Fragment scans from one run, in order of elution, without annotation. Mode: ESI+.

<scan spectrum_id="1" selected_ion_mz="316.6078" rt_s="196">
<moz>98.976 105.035 110.976 116.986 128.987 131.087 146.997 149.061 150.065 151.041 158.997 159.081 167.072 170.998 177.056 181.051 181.087 187.077 189.092 204.080 209.048 214.017 219.104 231.101 232.028 247.050 247.087 249.115</moz>
<intensity>27 37 14 12 12 6 7 100 13 8 5 14 26 6 6 26 6 17 9 6 7 6 8 6 10 6 10 34</intensity>
</scan>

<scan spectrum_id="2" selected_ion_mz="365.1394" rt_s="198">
<moz>105.034 109.065 125.060 137.062 151.039 162.071 181.051 211.096 225.083 235.092 241.076 243.095 245.073 251.094 259.086 263.081 267.052 279.047 285.071 291.051 295.082 301.122 309.062 347.116 349.160 349.199 363.144 363.183</moz>
<intensity>18 14 14 19 27 21 100 26 18 18 17 20 20 20 18 28 20 24 15 32 16 17 40 27 47 31 32 46</intensity>
</scan>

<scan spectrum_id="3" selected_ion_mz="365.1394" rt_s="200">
<moz>125.064 137.059 151.041 167.072 173.133 181.051 211.089 215.022 223.022 235.096 237.033 245.070 251.090 259.091 263.079 267.049 279.048 291.049 307.149 309.060 335.149 347.111 349.167 349.198 363.143 363.183 363.221 365.141</moz>
<intensity>8 14 18 28 12 39 10 12 8 10 11 12 11 11 13 21 9 11 9 14 11 16 10 21 12 18 10 100</intensity>
</scan>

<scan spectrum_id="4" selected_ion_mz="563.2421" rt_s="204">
<moz>227.062 245.072 263.083 267.160 301.099 302.103 319.110 320.114 563.242</moz>
<intensity>5 14 24 9 40 5 100 15 8</intensity>
</scan>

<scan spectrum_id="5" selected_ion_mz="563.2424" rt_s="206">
<moz>245.072 263.083 301.099 302.103 319.110 320.113 563.242</moz>
<intensity>15 22 40 6 100 15 7</intensity>
</scan>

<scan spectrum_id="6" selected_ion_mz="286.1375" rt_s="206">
<moz>101.060 121.065 125.061 135.024 174.987 175.063 191.076 191.109 203.060 209.119 213.076 213.109 217.077 219.084 223.054 227.061 229.092 231.084 233.076 239.089 245.073 247.097 249.094 251.129 257.099 258.101 263.085 286.139</moz>
<intensity>16 10 49 11 15 10 10 14 11 24 23 10 11 11 12 13 26 38 13 18 32 11 40 24 100 23 12 33</intensity>
</scan>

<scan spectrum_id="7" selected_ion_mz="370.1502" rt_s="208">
<moz>98.975 135.082 151.079 167.072 177.008 193.079 204.058 211.096 216.058 218.133 227.024 227.059 229.082 231.080 240.088 245.036 245.074 247.088 249.092 259.088 263.085 281.106 349.203 351.218 367.173 367.213 368.183 368.216</moz>
<intensity>17 13 12 90 12 15 12 21 19 13 16 16 15 18 100 13 47 19 15 12 36 14 15 44 23 80 38 100</intensity>
</scan>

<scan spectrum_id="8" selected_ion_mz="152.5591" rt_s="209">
<moz>97.969 98.999 115.979 133.991 139.008 143.002</moz>
<intensity>100 36 48 33 85 28</intensity>
</scan>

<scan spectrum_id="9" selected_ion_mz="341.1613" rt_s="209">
<moz>95.052 99.045 105.034 105.070 106.040 125.097 133.101 135.083 137.060 163.077 164.073 179.086 181.050 189.049 207.138 209.119 211.096 223.095 227.059 245.073 263.083 265.141 267.162 321.165 323.186 339.151 339.181 341.161</moz>
<intensity>2 1 19 2 2 2 2 2 1 18 3 2 3 2 1 2 2 1 3 7 6 2 3 4 2 6 20 100</intensity>
</scan>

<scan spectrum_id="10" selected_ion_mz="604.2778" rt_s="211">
<moz>227.062 245.073 263.083 264.087 415.169 416.172 417.173 433.179</moz>
<intensity>8 28 53 5 100 20 4 5</intensity>
</scan>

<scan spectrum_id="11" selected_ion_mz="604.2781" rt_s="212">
<moz>227.062 245.073 263.084 264.087 281.094 415.169 416.172 417.173 433.179</moz>
<intensity>11 35 66 6 4 100 20 4 5</intensity>
</scan>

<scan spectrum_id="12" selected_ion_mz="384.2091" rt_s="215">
<moz>89.060 98.976 107.050 133.066 133.086 159.000 177.009 181.051 225.045 231.094 247.089 249.105 251.083 268.099 269.107 281.109 283.091 291.094 301.101 309.099 321.098 347.076 365.196 381.227 381.702 382.199 382.230 384.210</moz>
<intensity>12 6 36 7 11 7 7 11 7 10 6 8 7 11 6 6 8 8 9 7 6 14 12 16 16 21 20 100</intensity>
</scan>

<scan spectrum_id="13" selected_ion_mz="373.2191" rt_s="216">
<moz>105.033 107.051 109.066 123.081 137.061 149.062 151.042 158.997 177.010 181.055 213.045 215.061 221.070 231.060 231.092 241.075 245.080 247.087 249.104 257.109 258.115 270.094 284.094 301.098 302.105 320.115 354.891 371.156</moz>
<intensity>21 20 11 7 17 100 10 10 8 14 8 10 8 8 9 9 8 7 14 14 15 9 16 14 12 11 7 8</intensity>
</scan>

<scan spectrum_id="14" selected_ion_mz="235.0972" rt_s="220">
<moz>93.077 95.050 97.068 105.035 107.088 115.009 145.019 157.021 163.035 164.145 169.000 178.999 181.041 189.048 197.016 201.042 215.025 233.082 233.115</moz>
<intensity>7 5 5 20 6 5 6 6 6 8 5 8 16 7 20 5 23 100 7</intensity>
</scan>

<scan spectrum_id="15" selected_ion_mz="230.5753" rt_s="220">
<moz>77.040 95.050 105.035 106.039 117.003 145.020 149.062 160.994 163.030 179.004 180.008 181.041 197.015 198.019 215.026 216.030</moz>
<intensity>9 12 79 8 5 4 23 20 8 45 5 5 72 7 100 10</intensity>
</scan>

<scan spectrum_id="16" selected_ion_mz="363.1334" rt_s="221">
<moz>95.050 98.975 105.034 107.050 133.068 149.060 160.992 163.030 179.005 181.049 197.016 215.026 216.028 220.135 229.058 230.074 233.079 247.071 258.090 261.105 265.080 267.058 267.090 285.070 289.079 307.089 317.035 361.168</moz>
<intensity>10 8 55 100 12 14 8 10 15 24 26 56 8 9 12 14 13 28 14 10 52 26 13 23 39 27 9 11</intensity>
</scan>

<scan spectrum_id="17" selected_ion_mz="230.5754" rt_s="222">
<moz>77.040 95.050 105.035 106.039 117.002 149.062 160.994 163.030 179.004 181.041 197.015 198.019 215.026 216.029</moz>
<intensity>10 13 85 9 5 29 23 9 44 5 75 7 100 8</intensity>
</scan>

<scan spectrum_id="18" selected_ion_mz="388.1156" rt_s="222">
<moz>105.035 125.060 149.062 153.057 154.066 160.994 163.031 179.004 181.052 182.057 185.083 197.015 215.026 267.057 282.089 285.069 286.072</moz>
<intensity>28 5 11 11 4 8 9 17 100 9 9 25 42 22 11 34 6</intensity>
</scan>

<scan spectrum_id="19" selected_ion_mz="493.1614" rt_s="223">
<moz>105.035 153.057 179.004 181.052 182.056 185.084 197.015 215.027 224.056 249.047 267.058 281.074 283.156 285.069 286.073 299.085 309.069 388.116 403.097 447.102 465.115</moz>
<intensity>6 8 5 100 12 14 10 15 11 4 21 5 7 31 5 4 5 24 9 5 4</intensity>
</scan>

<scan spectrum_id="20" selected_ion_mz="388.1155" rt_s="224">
<moz>105.034 125.061 149.062 153.057 154.062 160.993 163.031 171.068 179.004 181.052 182.056 185.083 197.014 215.026 216.030 267.058 282.087 285.069</moz>
<intensity>30 5 9 13 5 8 8 4 19 100 9 7 35 52 4 23 9 33</intensity>
</scan>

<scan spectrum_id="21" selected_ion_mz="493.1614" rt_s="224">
<moz>105.035 123.044 151.041 153.057 179.004 181.052 182.056 185.084 197.015 215.027 224.054 233.082 249.048 267.058 273.105 281.076 281.140 283.082 283.156 285.069 299.085 303.035 309.070 313.065 388.116 403.098 447.100</moz>
<intensity>7 4 21 9 9 100 12 17 12 20 11 8 5 27 5 5 14 5 6 38 7 5 5 4 16 11 5</intensity>
</scan>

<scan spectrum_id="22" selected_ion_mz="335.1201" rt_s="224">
<moz>105.035 106.039 145.019 149.062 160.993 163.030 179.005 181.043 197.016 198.019 207.058 215.026 216.028 225.069 230.074 231.077 233.037 249.048 267.057 268.061 285.069 286.072 313.065 333.171</moz>
<intensity>97 9 8 26 10 20 38 16 65 8 12 100 7 9 76 5 6 6 39 4 59 9 5 5</intensity>
</scan>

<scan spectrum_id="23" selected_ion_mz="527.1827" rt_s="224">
<moz>153.057 181.052 182.056 185.084 199.062 325.097</moz>
<intensity>9 100 10 24 5 7</intensity>
</scan>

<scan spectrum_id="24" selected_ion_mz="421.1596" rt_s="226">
<moz>105.035 151.041 163.075 181.052 185.087 211.067 217.082 219.101 223.136 225.084 229.077 233.078 235.093 247.089 249.109 265.110 267.099 267.122 277.102 283.086 301.101 309.108 319.108 365.200 405.192 419.175 419.209 419.246</moz>
<intensity>8 21 8 55 9 10 10 8 12 9 46 9 11 100 8 11 10 9 13 11 25 11 8 8 17 21 40 27</intensity>
</scan>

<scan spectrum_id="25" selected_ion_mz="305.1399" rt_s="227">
<moz>97.066 107.087 111.046 122.061 125.096 150.060 151.041 153.131 160.058 163.080 163.117 175.067 181.124 199.066 217.078 227.129 229.079 235.090 245.075 247.090 257.109 263.086 283.089 285.120 288.199 301.101 303.124 305.139</moz>
<intensity>5 4 5 4 5 5 5 5 4 4 9 4 11 4 9 4 5 7 7 8 5 6 5 4 4 6 9 100</intensity>
</scan>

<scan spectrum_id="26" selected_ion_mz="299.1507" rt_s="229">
<moz>84.962 105.036 107.088 121.067 156.977 158.929 173.052 174.986 191.063 194.952 195.079 209.072 217.077 223.135 229.078 233.082 239.057 245.073 247.089 248.090 250.940 257.073 265.149 275.082 275.148 293.158 294.159 299.153</moz>
<intensity>12 9 12 10 11 9 10 26 19 10 12 18 21 14 40 10 17 11 62 12 16 28 11 37 16 100 16 21</intensity>
</scan>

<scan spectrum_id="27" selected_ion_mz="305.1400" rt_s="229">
<moz>98.988 105.073 116.999 133.103 135.011 156.081 163.077 171.033 179.006 181.054 191.063 197.015 199.069 201.044 209.052 209.072 215.027 217.079 227.063 235.088 245.072 247.089 261.105 263.085 267.093 275.086 303.129 305.140</moz>
<intensity>11 5 6 4 4 5 4 4 5 4 8 7 7 7 7 13 15 12 9 12 19 4 3 20 4 3 8 100</intensity>
</scan>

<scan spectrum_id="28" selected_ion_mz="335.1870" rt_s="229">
<moz>105.035 149.062 150.064 151.047 167.072 179.006 181.054 191.063 197.015 205.088 209.073 215.023 221.081 235.100 250.943 251.131 258.970 259.091 263.093 265.151 267.057 267.160 317.177 319.192 333.068 333.135 333.171 335.188</moz>
<intensity>3 9 3 2 2 2 3 3 5 3 6 9 12 4 3 3 3 2 3 2 3 3 5 2 27 3 9 100</intensity>
</scan>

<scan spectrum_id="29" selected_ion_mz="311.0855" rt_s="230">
<moz>92.051 108.046 141.055 154.064 155.071 156.014 156.079 157.082 173.060 218.027 230.083 245.107 311.086</moz>
<intensity>24 39 4 11 8 41 100 6 9 8 5 13 19</intensity>
</scan>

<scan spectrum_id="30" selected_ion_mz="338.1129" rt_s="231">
<moz>93.071 125.100 137.062 179.003 181.056 193.096 197.018 198.999 209.075 215.026 217.084 221.080 227.064 229.081 239.062 247.091 257.074 258.968 267.064 275.081 285.064 287.145 293.158 308.201 311.086 335.187 336.192 338.110</moz>
<intensity>9 7 9 12 7 19 26 7 10 22 8 38 8 7 8 8 11 21 8 14 9 7 40 12 10 31 100 28</intensity>
</scan>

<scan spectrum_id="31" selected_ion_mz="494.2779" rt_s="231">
<moz>89.062 123.046 133.087 161.056 167.073 167.106 177.115 181.052 203.059 219.059 233.077 251.108 265.143 267.059 267.162 283.154 311.087 321.018 333.068 337.108 353.122 365.137 385.049 491.219 491.269 491.770 492.270 494.277</moz>
<intensity>2 1 5 1 1 1 2 2 1 1 2 1 2 2 2 1 3 1 1 2 1 1 2 2 13 9 5 100</intensity>
</scan>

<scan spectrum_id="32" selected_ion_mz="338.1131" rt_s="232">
<moz>107.085 149.061 151.038 160.993 173.048 176.086 179.003 191.059 193.094 197.016 215.026 217.080 233.068 247.091 258.962 267.058 269.073 273.107 279.131 285.068 287.143 290.184 293.159 308.200 311.084 335.187 336.192 338.111</moz>
<intensity>5 6 7 8 5 6 17 7 9 17 25 9 5 6 9 7 5 5 5 10 6 6 30 14 9 33 100 27</intensity>
</scan>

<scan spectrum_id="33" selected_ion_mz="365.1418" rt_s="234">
<moz>121.068 167.072 179.002 193.087 207.103 209.077 215.026 215.062 233.120 243.105 247.137 251.129 265.144 285.067 293.139 303.161 305.145 307.155 309.172 321.019 335.189 347.188 349.203 350.207 363.151 363.184 363.220 365.143</moz>
<intensity>8 10 7 8 7 10 19 7 14 8 8 72 10 12 19 8 10 9 9 9 9 44 64 7 15 79 21 100</intensity>
</scan>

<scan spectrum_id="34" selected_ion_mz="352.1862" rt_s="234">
<moz>125.064 164.073 165.090 173.052 189.046 191.062 197.016 199.068 201.046 209.072 215.027 235.097 236.102 237.106 251.086 251.127 277.108 283.052 285.068 291.124 293.140 307.149 333.208 334.213 349.205 350.175 350.207 352.185</moz>
<intensity>5 5 6 7 5 31 11 7 5 46 10 100 17 6 6 17 19 5 6 5 10 7 38 10 6 11 15 42</intensity>
</scan>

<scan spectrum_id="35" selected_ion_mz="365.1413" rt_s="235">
<moz>105.035 123.082 135.083 191.062 197.014 207.059 215.024 229.081 249.113 251.130 255.096 293.107 299.082 301.106 305.141 307.149 317.096 321.175 347.149 347.188 348.190 349.153 349.207 350.206 363.145 363.184 363.220 365.145</moz>
<intensity>8 7 5 10 10 6 6 5 8 12 7 6 9 5 7 5 17 7 9 25 6 5 32 7 6 54 45 100</intensity>
</scan>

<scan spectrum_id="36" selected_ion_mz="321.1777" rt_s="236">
<moz>83.088 105.034 108.082 109.067 126.094 136.078 149.013 149.063 150.093 151.098 168.106 178.089 196.099 203.063 225.051 241.078 255.095 257.074 259.089 261.166 271.089 273.104 277.100 281.071 299.083 300.085 317.096 319.157</moz>
<intensity>13 9 65 10 28 76 10 11 98 15 73 22 36 11 10 14 18 10 20 11 9 17 29 24 37 10 38 100</intensity>
</scan>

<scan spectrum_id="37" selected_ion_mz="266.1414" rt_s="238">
<moz>95.088 105.043 105.069 109.104 119.087 144.993 163.050 170.064 177.053 179.005 185.052 187.083 191.090 197.014 201.046 203.064 215.025 217.085 219.120 221.069 241.081 243.106 245.103 249.150 259.091 261.103 263.112 266.142</moz>
<intensity>33 23 31 30 31 28 27 24 28 48 25 43 60 58 39 42 54 25 46 25 29 40 29 100 38 30 88 59</intensity>
</scan>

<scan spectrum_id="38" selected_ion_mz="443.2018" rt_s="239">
<moz>209.119 225.082 225.113 229.081 233.082 241.079 243.094 247.094 259.089 260.094 261.103 275.059 277.100 278.103 295.110 440.238 440.271 441.181 441.221 441.249</moz>
<intensity>5 4 5 4 25 19 10 7 73 10 17 5 100 16 11 9 8 6 13 18</intensity>
</scan>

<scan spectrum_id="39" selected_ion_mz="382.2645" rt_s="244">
<moz>123.043 135.081 139.078 149.014 149.098 167.071 177.100 179.134 205.083 229.078 233.074 245.074 247.082 249.147 273.099 279.156 290.216 291.217 301.100 308.228 321.174 355.121 363.190 365.169 365.199 379.215 380.219 382.266</moz>
<intensity>15 6 4 3 3 9 4 4 4 3 4 4 4 4 4 4 56 10 3 16 4 3 5 9 5 8 20 100</intensity>
</scan>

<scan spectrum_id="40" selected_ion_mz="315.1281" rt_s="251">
<moz>105.036 149.062 150.065 203.098 221.111 229.079 247.091 265.100</moz>
<intensity>32 100 6 6 6 6 18 6</intensity>
</scan>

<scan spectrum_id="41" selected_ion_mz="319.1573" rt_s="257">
<moz>97.066 105.037 107.089 131.001 135.047 149.063 150.067 151.044 151.069 151.113 163.077 195.105 197.080 203.071 204.077 207.097 211.074 213.048 217.085 231.096 233.073 245.089 247.091 251.095 261.114 317.139 317.172 319.159</moz>
<intensity>6 11 9 7 7 11 11 7 8 7 6 7 8 100 12 6 7 6 11 7 9 11 8 6 10 14 10 29</intensity>
</scan>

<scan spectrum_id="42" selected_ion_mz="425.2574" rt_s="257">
<moz>111.083 114.069 123.044 125.097 135.084 139.080 151.041 165.093 197.084 215.032 227.130 231.126 249.147 253.108 259.086 263.085 267.130 271.095 277.100 293.218 309.136 351.222 407.246 422.233 422.269 423.207 423.241 425.259</moz>
<intensity>4 7 4 3 4 8 3 3 5 3 4 8 4 6 4 4 7 3 3 4 4 5 4 12 5 24 55 100</intensity>
</scan>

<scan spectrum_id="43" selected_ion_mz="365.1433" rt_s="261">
<moz>107.087 121.102 123.048 123.081 125.099 137.062 137.099 149.062 165.091 193.092 209.119 223.096 225.114 243.100 245.072 249.149 251.129 256.094 261.108 265.148 273.105 307.199 308.230 347.189 349.203 363.185 363.220 365.143</moz>
<intensity>5 5 4 7 5 5 6 5 5 5 8 5 5 6 6 8 6 7 4 5 7 5 6 9 6 49 100 71</intensity>
</scan>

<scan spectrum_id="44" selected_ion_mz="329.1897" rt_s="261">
<moz>105.035 105.072 107.088 109.103 121.104 125.062 125.099 130.125 144.141 149.062 165.097 181.125 191.110 198.149 205.125 209.123 217.083 231.060 239.116 245.074 247.092 255.094 259.093 261.105 273.107 277.102 295.191 329.191</moz>
<intensity>32 10 17 10 7 29 8 11 38 100 9 7 9 7 8 36 8 13 7 22 10 11 11 8 9 9 8 70</intensity>
</scan>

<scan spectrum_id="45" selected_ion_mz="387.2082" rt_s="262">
<moz>83.086 93.072 95.087 97.102 107.086 109.067 109.104 123.081 125.063 125.099 131.088 133.104 149.097 157.090 189.116 199.072 199.099 213.115 217.080 217.148 227.140 233.082 238.080 245.074 247.095 249.117 273.111 385.233</moz>
<intensity>52 43 54 52 44 53 37 67 76 100 81 37 59 56 50 46 38 73 83 46 54 40 61 39 38 49 46 69</intensity>
</scan>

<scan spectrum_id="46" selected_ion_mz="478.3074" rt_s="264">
<moz>380.338 381.341 398.349 399.351 475.271 478.307</moz>
<intensity>100 31 31 11 5 38</intensity>
</scan>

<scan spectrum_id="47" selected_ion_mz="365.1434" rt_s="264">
<moz>81.074 105.035 119.089 131.089 149.098 159.121 161.096 163.077 179.005 179.079 183.107 195.094 197.014 215.028 221.120 243.104 245.073 249.111 249.153 251.129 263.082 293.135 307.197 347.195 349.205 363.187 363.220 365.144</moz>
<intensity>8 10 6 7 11 7 8 8 6 6 7 6 12 29 7 7 10 6 8 11 9 9 7 8 11 61 87 100</intensity>
</scan>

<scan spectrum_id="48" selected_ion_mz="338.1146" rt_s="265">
<moz>93.073 105.038 107.088 133.102 135.085 135.120 152.114 179.007 186.095 197.018 203.063 213.051 215.024 217.078 227.061 231.098 245.079 255.096 257.082 258.967 273.106 287.122 291.119 294.928 312.933 335.188 336.192 338.114</moz>
<intensity>10 12 15 10 18 8 13 10 9 10 10 9 21 8 9 10 13 14 10 15 13 9 9 16 10 45 100 55</intensity>
</scan>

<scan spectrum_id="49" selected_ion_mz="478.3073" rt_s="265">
<moz>380.338 381.342 382.353 398.350 399.351 475.272 478.307</moz>
<intensity>100 37 7 33 11 7 39</intensity>
</scan>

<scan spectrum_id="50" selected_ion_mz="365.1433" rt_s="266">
<moz>95.089 97.065 121.102 149.099 163.076 179.006 197.015 213.080 215.027 222.121 229.081 231.096 243.102 247.096 249.112 251.100 251.133 255.095 269.112 287.125 289.142 298.112 307.162 331.166 349.175 363.185 363.221 365.144</moz>
<intensity>7 7 7 7 8 11 15 7 25 7 13 10 9 13 8 8 9 8 18 48 7 8 6 9 14 62 67 100</intensity>
</scan>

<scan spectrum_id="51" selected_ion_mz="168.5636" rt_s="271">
<moz>77.041 84.961 91.058 95.050 102.972 105.037 112.994 115.008 120.983 131.003 133.021 142.990 151.031</moz>
<intensity>25 36 4 34 7 100 13 11 4 7 8 5 7</intensity>
</scan>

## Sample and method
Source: Homo sapiens
MS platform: impact
Preparation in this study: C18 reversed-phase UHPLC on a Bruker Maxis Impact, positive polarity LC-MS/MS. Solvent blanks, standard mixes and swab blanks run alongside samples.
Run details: method: C18 RP-UHPLC, positive mode, Bruker Maxis Impact; material: Stool
Project: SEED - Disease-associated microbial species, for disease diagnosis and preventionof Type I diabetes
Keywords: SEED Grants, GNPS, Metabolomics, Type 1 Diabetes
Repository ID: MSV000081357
